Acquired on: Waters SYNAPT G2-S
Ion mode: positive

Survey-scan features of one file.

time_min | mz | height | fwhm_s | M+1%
1.11 | 353.0122 | 8.2e2 | 15 | -
1.11 | 187.9764 | 5.9e2 | 20 | -
1.11 | 275.5655 | 5.2e2 | 40 | -
1.11 | 217.9867 | 4.6e2 | 43 | -
1.11 | 245.9813 | 4.4e2 | 28 | -
1.11 | 116.9728 | 3.8e2 | 28 | -
1.11 | 128.9710 | 3.4e2 | 15 | -
1.19 | 358.0075 | 1.5e3 | 17 | -
1.19 | 289.0392 | 1.4e3 | 28 | -
1.19 | 241.0129 | 1.2e3 | 15 | -
1.19 | 239.9805 | 1.0e3 | 13 | -
1.19 | 211.9432 | 9.6e2 | 32 | -
1.19 | 300.9950 | 8.1e2 | 17 | -
1.19 | 298.9943 | 7.7e2 | 25 | -
1.19 | 187.1264 | 2.5e2 | 37 | -
1.24 | 124.0390 | 8.0e2 | 25 | -
1.24 | 172.9758 | 4.8e2 | 20 | -
1.24 | 179.9894 | 4.0e2 | 32 | -
1.24 | 166.9577 | 3.5e2 | 36 | -
1.24 | 219.9292 | 3.3e2 | 60 | -
1.32 | 138.9703 | 1.5e3 | 20 | -
1.32 | 231.0831 | 1.2e3 | 16 | -
1.32 | 184.9780 | 1.0e3 | 17 | -
1.32 | 127.9557 | 6.3e2 | 37 | -
1.32 | 141.9710 | 4.7e2 | 32 | -
1.32 | 196.8857 | 3.6e2 | 40 | -
1.38 | 149.0224 | 7.8e2 | 80 | -
1.38 | 175.9765 | 5.9e2 | 43 | -
1.38 | 267.1327 | 5.3e2 | 80 | -
1.38 | 193.9486 | 3.9e2 | 52 | -
1.46 | 276.1436 | 1.6e3 | 20 | -
1.46 | 235.9421 | 6.7e2 | 28 | -
1.46 | 250.9529 | 3.9e2 | 32 | -
1.46 | 144.9818 | 3.6e2 | 33 | -
1.46 | 205.0023 | 3.4e2 | 33 | -
1.46 | 141.0714 | 3.0e2 | 40 | -
1.46 | 171.0633 | 2.8e2 | 32 | -
1.52 | 136.0389 | 1.7e3 | 17 | -
1.52 | 175.0471 | 1.7e3 | 17 | -
1.52 | 208.9752 | 1.3e3 | 12 | -
